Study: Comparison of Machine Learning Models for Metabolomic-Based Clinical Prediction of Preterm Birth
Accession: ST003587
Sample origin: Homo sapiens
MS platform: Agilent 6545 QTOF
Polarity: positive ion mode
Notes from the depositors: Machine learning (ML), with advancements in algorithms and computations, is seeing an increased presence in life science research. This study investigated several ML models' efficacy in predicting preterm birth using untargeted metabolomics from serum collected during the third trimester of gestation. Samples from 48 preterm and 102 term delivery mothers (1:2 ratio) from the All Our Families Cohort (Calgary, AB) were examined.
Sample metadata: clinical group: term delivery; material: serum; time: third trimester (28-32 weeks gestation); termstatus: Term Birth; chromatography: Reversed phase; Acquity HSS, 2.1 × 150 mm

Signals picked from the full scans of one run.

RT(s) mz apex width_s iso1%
202 219.018 5.7e2 4 -
202 171.100 1.2e3 3 -
202 121.538 5.8e2 3 -
202 408.159 5.7e2 2 -
202 184.097 4.3e3 3 -
202 485.357 4.2e3 3 22
202 367.183 3.5e3 8 15
202 395.178 1.9e3 4 25
202 170.081 1.8e3 4 -
202 334.173 1.4e3 3 -
202 163.034 9.2e2 4 -
202 103.528 8.2e2 4 -
202 110.011 8.1e2 7 -
202 521.333 6.2e2 4 -
203 425.188 3.1e3 2 16
203 202.107 2.8e3 3 13
203 211.144 1.3e3 4 -
203 202.047 8.8e2 5 -
203 334.138 8.2e2 3 -
203 437.311 6.3e2 3 -
203 321.142 3.6e3 3 13
203 223.108 2.8e3 4 -
203 156.102 1.0e3 6 -
203 409.193 9.0e2 4 -
203 255.120 8.9e2 6 -
203 316.162 7.3e2 6 -
203 175.097 6.3e2 3 -
204 225.123 2.1e3 2 -
204 178.084 3.5e3 6 11
204 299.160 1.5e3 3 19
204 267.170 1.0e3 3 -
204 102.092 7.7e2 4 -
204 323.101 7.0e2 3 -
204 358.183 5.9e2 3 -
204 307.162 1.1e3 8 -
204 139.052 9.4e2 3 -
204 294.133 9.1e2 2 -
204 253.155 7.9e2 7 -
204 437.226 6.4e2 6 -
204 228.092 6.3e2 5 -
205 239.148 4.0e3 3 11
205 256.175 1.5e3 3 -
205 180.064 9.2e2 7 -
205 219.054 1.5e3 4 -
205 223.144 1.2e3 4 -
205 73.065 1.2e3 3 -
205 89.060 9.3e2 4 -
205 104.518 8.0e2 4 -
205 87.028 6.8e2 3 -
205 111.044 2.9e3 3 -
205 205.045 1.7e3 4 -
205 144.102 1.4e3 5 -
205 117.091 7.5e2 3 -
205 548.379 6.8e2 8 -
205 259.049 6.5e2 4 -
206 181.073 4.1e3 3 -
206 173.018 3.3e3 4 -
206 151.036 5.7e2 10 -
206 167.002 2.8e3 3 -
206 569.291 2.1e3 4 25
206 346.173 7.9e2 7 -
206 285.149 6.7e2 3 -
206 126.091 6.1e2 3 -
206 241.155 1.8e3 4 -
207 117.103 2.7e3 3 -
207 152.082 5.8e2 2 -
207 441.331 2.6e3 3 22
207 693.366 5.8e2 3 -
207 478.251 3.7e3 7 20
207 117.058 1.0e3 3 -
207 406.194 8.1e2 3 -
207 115.054 7.1e2 4 -
207 420.210 6.3e2 8 -
207 122.026 5.8e2 4 -
207 350.207 5.7e2 25 -
208 409.187 3.8e3 3 20
208 130.066 2.4e3 4 13
208 143.072 2.2e3 4 -
208 249.061 2.0e3 5 -
208 142.065 1.3e3 4 -
208 289.050 1.0e3 4 -
208 379.183 1.0e3 4 -
208 447.133 6.0e2 3 -
208 142.539 5.9e2 4 -
208 209.079 4.3e3 4 10
208 302.147 1.5e3 3 -
208 270.095 1.5e3 4 -
208 160.076 1.2e3 4 -
208 635.324 8.2e2 4 -
208 335.091 6.7e2 5 -
208 462.220 6.5e2 11 -
208 91.055 6.4e2 4 -
209 431.226 3.0e3 3 -
209 217.068 1.1e3 4 -
209 229.105 4.3e3 4 9
209 238.107 1.6e3 6 -
209 256.116 8.7e2 5 -
209 301.125 2.9e3 5 -
209 515.283 2.2e3 3 24
209 200.091 1.2e3 5 -
209 235.106 1.2e3 3 -
210 114.092 1.9e3 4 -
210 464.235 1.5e3 5 -
210 237.110 9.7e2 5 -
210 289.125 1.8e3 4 -
210 269.099 1.1e3 11 -
210 297.093 7.6e2 6 -
210 172.053 1.3e3 3 -
211 197.128 1.4e3 5 -
211 299.114 8.4e2 3 -
211 193.084 2.2e3 4 -
211 236.128 3.3e3 3 20
211 185.115 2.3e3 3 -
211 281.112 1.7e3 3 -
212 237.159 4.1e3 3 15
212 173.108 1.3e3 3 -
212 102.092 1.0e3 3 -
212 112.075 6.5e2 4 -
212 177.050 6.3e2 4 -
212 189.124 1.4e3 3 -
212 397.305 1.0e3 3 -
212 115.075 7.7e2 4 -
212 258.109 5.9e2 5 -
212 309.180 5.9e2 8 -
212 96.081 5.6e2 4 -
212 253.154 8.5e2 5 -
213 144.174 4.2e3 5 -
213 337.173 2.0e3 5 -
213 167.068 1.3e3 6 -
213 388.183 8.0e2 5 -
213 231.170 1.4e3 4 -
213 189.014 9.9e2 4 -
213 335.157 9.4e2 8 -
213 193.045 8.6e2 4 -
213 454.191 6.9e2 5 -
213 291.132 6.4e2 8 -
214 131.036 4.0e3 4 -
214 226.016 3.1e3 4 11
214 96.521 1.8e3 4 -
214 215.077 1.3e3 2 -
214 138.091 9.5e2 4 -
214 568.259 7.9e2 3 -
214 56.965 6.4e2 4 -
214 196.067 6.3e2 2 -
214 575.303 5.9e2 8 -
214 315.051 5.6e2 3 -
214 261.143 4.3e3 3 -
214 261.064 4.0e3 4 11
214 479.123 3.3e3 2 13
214 210.044 1.8e3 5 -
214 321.062 1.3e3 3 -
214 457.141 9.6e2 3 -
214 215.023 8.8e2 4 -
214 391.127 8.4e2 3 -
214 473.106 7.4e2 3 -
214 85.013 6.2e2 5 -
214 237.004 6.2e2 5 -
214 106.028 6.2e2 4 -
214 191.008 6.1e2 3 -
214 379.133 1.8e3 3 16
214 97.991 8.7e2 5 -
215 273.157 1.2e3 3 -
215 285.119 1.1e3 3 -
215 195.149 7.6e2 4 -
215 209.129 4.0e3 3 13
215 103.590 2.7e3 3 -
215 187.096 2.6e3 4 -
215 56.050 1.4e3 3 -
215 126.593 9.4e2 3 -
215 148.112 7.8e2 4 -
215 95.050 6.6e2 5 -
215 410.228 2.4e3 6 23
215 168.100 1.2e3 5 -
215 582.298 8.9e2 3 34
215 165.139 7.5e2 4 -
216 319.162 4.3e3 11 -
216 184.170 1.5e3 4 -
216 199.058 1.4e3 4 -
216 154.084 4.2e3 3 -
216 543.283 2.7e3 5 23
216 200.129 1.7e3 4 -
216 211.058 6.6e2 4 -
216 271.165 5.8e2 4 -
216 128.107 5.7e2 5 -
216 132.102 3.6e3 4 7
216 245.099 2.2e3 7 -
216 182.080 2.0e3 5 -
216 180.100 1.7e3 5 -
216 158.118 1.6e3 4 -
216 106.042 6.6e2 5 -
216 728.382 6.2e2 6 -
216 693.366 5.9e2 7 -
217 225.073 2.0e3 8 -
217 303.141 1.4e3 8 -
217 221.078 3.2e3 6 -
217 259.151 1.0e3 4 -
217 263.080 6.8e2 9 -
217 478.251 4.3e3 4 -
217 617.314 2.1e3 12 35
217 515.282 1.3e3 3 25
217 216.123 9.7e2 3 -
217 175.085 5.6e2 3 -
218 174.092 8.0e2 3 -
218 653.362 9.0e2 4 -
218 374.204 8.1e2 3 -
218 316.211 7.3e2 3 -
218 194.079 6.4e2 7 -
218 189.124 2.6e3 3 -
218 275.137 1.6e3 11 -
218 222.078 6.4e2 5 -
218 244.154 6.2e2 4 -
218 624.372 6.0e2 5 -
219 437.225 1.6e3 3 21
219 556.309 9.5e2 4 34
219 215.090 2.4e3 4 -
219 190.084 6.2e2 4 -
220 117.549 9.0e2 4 -
220 185.106 6.6e2 4 -
220 413.215 3.5e3 5 25
220 227.176 3.2e3 3 15
220 97.036 2.4e3 3 -
220 249.157 2.1e3 3 -
220 198.044 1.7e3 4 -
220 234.110 4.0e3 3 10
220 171.100 1.3e3 3 -
220 219.084 8.6e2 3 -
220 198.083 8.0e2 4 -
221 253.104 1.6e3 4 -
221 256.154 1.6e3 3 -
221 283.166 1.2e3 1 -
221 172.097 1.1e3 3 -
221 158.096 9.1e2 4 -
221 184.097 9.0e2 4 -
222 531.314 2.0e3 3 24
222 344.157 1.6e3 3 -
222 272.185 9.0e2 3 -
222 287.160 6.9e2 5 -
223 300.201 3.2e3 3 11
223 238.105 1.0e3 4 -
223 161.065 9.4e2 3 -
223 217.098 2.9e3 3 13
223 81.018 2.8e3 4 -
223 136.047 2.2e3 4 -
223 283.173 2.0e3 3 -
223 112.075 1.4e3 3 -
223 131.050 4.3e3 4 -
223 230.107 2.7e3 3 28
223 130.030 2.2e3 4 -
223 127.041 1.0e3 5 -
223 114.055 8.5e2 5 -
223 151.059 7.7e2 2 -
223 209.138 6.2e2 2 -
223 242.033 6.1e2 4 -
224 180.578 4.3e3 3 -
224 142.054 4.2e3 3 -
224 160.065 2.9e3 3 20
224 200.164 2.7e3 4 15
224 206.088 1.8e3 3 23
224 102.033 1.7e3 4 -
224 99.080 1.1e3 3 -
224 259.115 8.1e2 4 -
224 142.555 7.5e2 2 -
224 241.015 7.0e2 4 -
224 300.147 6.5e2 2 -
224 188.564 6.5e2 2 -
224 281.175 6.4e2 2 -
224 122.545 6.1e2 4 -
224 131.551 5.7e2 5 -
224 182.078 5.7e2 6 -
224 187.096 2.4e3 6 -
224 110.536 1.8e3 4 -
224 335.157 1.7e3 4 -
224 192.073 1.4e3 3 -
224 383.137 9.8e2 2 -
224 105.070 9.1e2 7 -
224 109.517 7.8e2 4 -
224 317.090 7.3e2 4 -
224 282.041 6.2e2 4 -
224 365.126 6.0e2 2 -
224 90.023 5.9e2 3 -
224 249.071 3.9e3 6 15
224 515.283 3.0e3 3 25
224 151.075 2.9e3 3 11
224 243.054 1.3e3 6 -
224 271.053 8.5e2 3 -
224 142.544 7.9e2 6 -
224 333.177 6.8e2 6 -
225 653.362 3.5e3 4 -
225 193.095 1.1e3 3 -
225 365.177 8.8e2 6 -
225 335.100 7.9e2 5 -
226 352.222 1.7e3 3 23
226 252.134 1.4e3 3 -
226 213.073 1.1e3 5 -
226 249.157 5.6e2 3 -
226 330.179 2.7e3 3 15
226 245.099 1.7e3 4 -
226 499.252 8.0e2 4 -
226 239.139 3.0e3 4 -
226 154.086 1.1e3 3 -
227 155.107 1.6e3 3 -
227 211.144 8.3e2 3 -
227 343.031 2.8e3 3 -
227 140.107 2.0e3 4 -
227 446.227 9.9e2 14 -
227 283.166 9.8e2 3 -
227 190.084 4.3e3 3 11
227 237.110 1.1e3 8 -
228 205.107 1.9e3 6 -
228 185.079 1.8e3 4 -
228 168.101 1.3e3 4 -
228 626.351 9.5e2 3 36
228 520.262 8.2e2 6 -
228 234.129 6.1e2 4 -
228 448.241 3.0e3 8 19
228 617.314 2.2e3 4 28
228 556.309 1.7e3 7 -
228 133.539 1.4e3 6 -
228 388.183 1.4e3 5 -
228 408.248 8.2e2 13 -
228 283.115 7.5e2 6 -
228 251.088 6.9e2 4 -
228 159.049 5.9e2 6 -
228 167.107 5.6e2 10 -
228 171.113 2.4e3 4 -
228 344.158 1.2e3 3 -
229 205.084 2.6e3 3 -
229 193.084 2.1e3 5 17
229 144.102 1.4e3 5 -
229 501.267 1.4e3 18 32
229 432.210 1.3e3 3 -
229 410.227 7.1e2 3 -
229 167.069 5.6e2 5 -
229 196.041 4.1e3 3 -
229 221.079 2.9e3 3 -
229 156.102 1.3e3 3 -
229 125.107 1.2e3 3 -
229 236.090 7.1e2 6 -
229 295.131 1.5e3 4 -
229 174.058 1.2e3 3 -
229 158.154 1.2e3 3 -
229 139.076 9.9e2 5 -
229 122.054 6.3e2 6 -
230 102.092 2.6e3 4 -
230 243.084 8.2e2 5 -
230 197.079 2.5e3 9 -
230 111.081 1.5e3 5 -
230 182.035 1.2e3 3 -
230 169.134 1.1e3 3 -
230 217.106 5.8e2 5 -
230 160.053 1.3e3 4 -
230 272.124 6.8e2 6 -
231 291.131 9.6e2 4 -
231 307.128 8.2e2 7 -
231 146.059 8.0e2 4 -
231 240.121 7.0e2 3 -
231 294.133 4.2e3 5 -
231 181.084 3.9e3 7 -
231 243.120 2.4e3 9 -
231 97.065 1.1e3 6 -
231 483.257 4.4e3 15 22
231 361.173 9.9e2 3 -
231 575.303 6.1e2 11 -
232 505.301 3.2e3 11 30
232 153.091 9.0e2 6 -
232 295.078 5.9e2 4 -
232 180.100 1.5e3 12 -
232 524.283 1.3e3 3 28
232 118.123 1.1e3 131 -
233 195.063 1.3e3 3 -
233 299.146 8.9e2 5 -
233 123.091 6.5e2 5 -
233 256.154 7.6e2 4 -
233 138.091 3.4e3 3 -
233 171.065 3.3e3 5 14
233 242.175 3.0e3 4 16
233 250.084 1.3e3 6 -
233 224.164 9.9e2 4 -
233 215.028 9.0e2 5 -
233 309.181 5.7e2 7 -
234 191.044 7.3e2 2 -
234 273.064 6.7e2 7 -
234 134.547 6.6e2 6 -
234 194.079 6.0e2 6 -
234 258.206 6.8e2 3 -
235 233.126 3.4e3 4 -
235 529.293 2.4e3 14 22
235 240.159 6.5e2 3 -
235 330.178 1.9e3 3 22
235 179.128 1.8e3 3 -
235 360.188 6.4e2 18 -
235 214.008 2.5e3 4 -
235 125.107 1.3e3 3 -
236 147.042 3.0e3 3 -
236 144.102 2.3e3 4 -
236 208.095 1.5e3 4 -
236 338.193 1.2e3 3 -
236 437.225 5.7e2 5 -
236 289.125 3.0e3 4 12
236 191.029 1.4e3 4 -
